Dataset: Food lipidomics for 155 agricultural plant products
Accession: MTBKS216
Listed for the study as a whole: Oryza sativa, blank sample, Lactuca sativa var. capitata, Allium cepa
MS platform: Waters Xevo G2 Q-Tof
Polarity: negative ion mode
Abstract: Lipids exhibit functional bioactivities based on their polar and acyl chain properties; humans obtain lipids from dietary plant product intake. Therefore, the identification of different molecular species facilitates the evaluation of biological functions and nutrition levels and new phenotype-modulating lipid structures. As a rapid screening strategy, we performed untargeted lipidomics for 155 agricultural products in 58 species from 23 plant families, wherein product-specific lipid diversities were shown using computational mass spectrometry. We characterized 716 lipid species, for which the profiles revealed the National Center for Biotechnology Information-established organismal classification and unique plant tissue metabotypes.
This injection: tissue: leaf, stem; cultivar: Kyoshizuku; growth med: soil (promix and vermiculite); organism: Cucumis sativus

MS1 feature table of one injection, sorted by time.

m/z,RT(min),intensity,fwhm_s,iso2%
134.0368,8.08,2.1e2,3,-
130.0407,8.08,2.5e2,2,-
190.8871,8.09,2.4e2,1,-
134.8975,8.09,2.1e2,3,-
322.7130,8.09,3.8e2,2,-
136.0520,8.10,2.7e2,5,-
939.5356,8.11,4.5e2,3,-
734.4581,8.11,2.0e2,4,-
322.7156,8.11,4.3e2,1,-
320.7211,8.11,3.5e2,1,-
123.0566,8.11,2.9e2,3,-
754.4344,8.11,3.6e2,2,-
951.5114,8.11,3.5e2,9,-
938.5336,8.11,3.3e2,3,-
159.9764,8.11,3.1e2,2,-
954.5217,8.11,3.0e2,2,-
320.7143,8.13,4.7e2,3,-
939.5558,8.14,2.7e2,3,-
197.8107,8.14,6.1e2,4,-
432.6341,8.14,2.0e2,3,-
324.7125,8.14,2.0e2,2,-
142.8844,8.14,3.5e2,4,-
160.8454,8.15,2.1e2,2,-
299.2043,8.16,6.3e2,2,-
734.4637,8.16,3.2e2,3,-
696.4724,8.16,3.1e2,8,-
951.5312,8.16,2.8e2,2,-
144.8802,8.16,2.6e2,2,-
134.8940,8.16,2.2e2,3,-
161.8925,8.16,2.2e2,1,-
219.8492,8.16,1.9e2,2,-
937.5380,8.17,5.6e2,5,-
672.4810,8.17,4.7e2,6,-
697.4771,8.17,4.0e2,4,-
195.8115,8.17,5.8e2,2,-
754.4278,8.17,4.3e2,2,-
121.0453,8.17,1.9e2,3,-
299.1994,8.18,7.3e2,3,-
758.4532,8.18,2.7e2,2,-
670.4526,8.18,7.5e2,3,-
159.9789,8.18,3.2e2,2,-
200.8614,8.18,2.6e2,1,-
123.0573,8.18,2.2e2,5,-
698.4829,8.18,2.1e2,2,-
144.8823,8.19,3.8e2,8,-
756.4681,8.19,3.1e2,2,-
733.4494,8.20,2.7e2,1,-
953.5464,8.20,2.3e2,2,-
735.4630,8.20,2.5e2,2,-
148.0546,8.20,2.2e2,2,-
756.4469,8.20,4.9e2,2,-
757.4632,8.20,2.8e2,3,-
124.0524,8.20,2.1e2,3,-
732.4507,8.21,3.2e2,4,-
322.7135,8.21,3.3e2,3,-
1089.8230,8.22,3.3e2,1,-
694.4634,8.22,6.0e2,6,-
195.8091,8.23,5.6e2,3,-
146.9679,8.23,3.2e2,1,-
187.9433,8.23,2.9e2,6,-
694.4535,8.24,7.3e2,4,-
758.4605,8.24,2.6e2,3,-
101.9349,8.24,2.4e2,4,-
257.8189,8.25,3.1e2,1,-
952.5322,8.26,2.6e2,4,-
121.0402,8.26,2.5e2,2,-
167.0414,8.26,2.0e2,2,-
159.9768,8.26,3.5e2,4,-
201.9573,8.26,2.3e2,2,-
672.4629,8.26,4.2e2,2,-
938.5533,8.26,2.5e2,2,-
951.5037,8.26,1.9e2,1,-
197.8078,8.27,6.5e2,4,-
732.4391,8.27,3.1e2,3,-
221.8414,8.27,1.9e2,2,-
231.9347,8.28,2.4e2,3,-
106.0427,8.28,2.0e2,2,-
756.4474,8.28,3.8e2,4,-
137.0364,8.28,2.3e2,1,-
134.0344,8.29,3.3e2,2,-
142.8828,8.29,2.9e2,2,-
868.6102,8.29,2.1e2,2,-
952.5103,8.29,2.4e2,2,-
937.5457,8.30,4.4e2,1,-
697.4767,8.30,3.8e2,3,-
322.7205,8.30,3.1e2,5,-
197.8115,8.30,5.1e2,3,-
148.0509,8.31,2.1e2,2,-
136.0508,8.31,2.0e2,2,-
107.0249,8.31,2.2e2,3,-
219.8459,8.31,3.9e2,2,-
673.4690,8.31,2.0e2,3,-
754.4307,8.32,2.5e2,5,-
144.9263,8.32,2.2e2,2,-
937.5319,8.33,6.9e2,6,-
144.8840,8.33,4.5e2,2,-
953.5238,8.33,2.0e2,2,-
939.5329,8.34,2.4e2,4,-
840.5778,8.34,2.2e2,2,-
672.4712,8.34,4.4e2,3,-
106.0418,8.34,2.9e2,3,-
157.9297,8.34,2.3e2,4,-
197.8096,8.35,6.9e2,5,-
938.5452,8.35,3.8e2,3,-
769.4279,8.35,3.0e2,2,-
819.5391,8.35,2.2e2,3,-
673.4705,8.36,2.9e2,2,-
951.5134,8.36,2.9e2,4,-
954.5266,8.36,2.2e2,2,-
691.4467,8.36,5.8e2,3,-
144.8809,8.36,5.0e2,2,-
320.7185,8.36,3.1e2,2,-
696.4735,8.36,2.3e2,2,-
134.8985,8.36,3.0e2,1,-
134.0358,8.36,2.0e2,5,-
199.8078,8.37,3.4e2,3,-
243.9012,8.37,2.8e2,2,-
430.6252,8.39,2.4e2,4,-
123.0539,8.39,3.9e2,1,-
692.4459,8.39,3.7e2,3,-
696.4756,8.40,2.6e2,2,-
219.8459,8.40,2.0e2,2,-
299.2047,8.40,5.8e2,4,-
199.8056,8.41,4.0e2,1,-
221.8429,8.41,3.6e2,2,-
195.8106,8.42,5.5e2,6,-
938.5258,8.42,4.6e2,2,-
137.0115,8.42,2.4e2,3,-
734.4558,8.42,2.2e2,3,-
138.0177,8.43,2.3e2,3,-
755.4437,8.43,2.3e2,1,-
673.4774,8.43,2.2e2,2,-
180.8630,8.43,2.2e2,1,-
697.4798,8.43,4.0e2,3,-
182.8432,8.43,3.1e2,1,-
124.0527,8.43,2.4e2,2,-
139.0086,8.44,2.3e2,2,-
322.7127,8.44,3.0e2,3,-
732.4508,8.45,3.6e2,2,-
322.7172,8.45,4.2e2,1,-
754.4292,8.45,3.6e2,4,-
106.0427,8.45,2.9e2,3,-
494.1226,8.45,2.0e2,2,-
694.4527,8.46,7.2e2,6,-
937.5314,8.46,6.2e2,3,-
136.0500,8.46,2.2e2,2,-
691.4406,8.46,7.0e2,5,-
144.8823,8.47,4.6e2,3,-
300.2056,8.48,2.5e2,1,-
755.4201,8.48,2.2e2,3,-
161.8888,8.48,2.0e2,3,-
673.4782,8.48,3.4e2,1,-
219.8459,8.48,3.0e2,4,-
120.0571,8.48,2.0e2,2,-
142.8830,8.49,3.7e2,3,-
182.8369,8.49,2.5e2,2,-
110.0379,8.49,2.6e2,4,-
756.4295,8.50,5.2e2,1,-
159.9759,8.50,2.0e2,3,-
320.7183,8.50,6.0e2,2,-
324.7116,8.50,2.5e2,2,-
221.8417,8.50,2.0e2,2,-
697.4772,8.52,3.7e2,1,-
729.4182,8.52,2.3e2,2,-
199.8063,8.53,3.5e2,5,-
221.8391,8.53,3.2e2,2,-
130.0389,8.53,2.5e2,2,-
952.5230,8.54,2.2e2,3,-
672.4706,8.55,4.6e2,6,-
180.8603,8.55,2.1e2,5,-
145.0847,8.56,3.8e2,2,-
756.4511,8.56,3.4e2,3,-
694.4641,8.56,4.2e2,1,-
134.0358,8.56,2.7e2,3,-
733.4454,8.56,2.5e2,3,-
755.4349,8.56,3.1e2,2,-
734.4697,8.57,3.2e2,4,-
162.8909,8.58,2.3e2,5,-
754.4250,8.58,2.7e2,1,-
201.9595,8.58,2.6e2,1,-
123.0544,8.59,3.2e2,4,-
142.8835,8.59,3.0e2,3,-
816.6691,8.59,2.1e2,2,-
197.8118,8.59,5.9e2,4,-
320.7248,8.59,3.3e2,3,-
951.5175,8.59,2.5e2,2,-
144.8792,8.60,4.3e2,3,-
696.4742,8.60,2.4e2,4,-
159.9762,8.60,2.3e2,4,-
692.4411,8.60,5.3e2,4,-
322.7180,8.61,2.7e2,4,-
136.0542,8.61,2.2e2,3,-
939.5476,8.62,3.5e2,3,-
756.4569,8.62,5.7e2,2,-
124.0504,8.62,2.5e2,1,-
146.9694,8.62,2.2e2,3,-
697.4811,8.63,5.0e2,3,-
150.0668,8.63,2.8e2,3,-
102.9345,8.63,2.4e2,2,-
672.4720,8.63,4.3e2,6,-
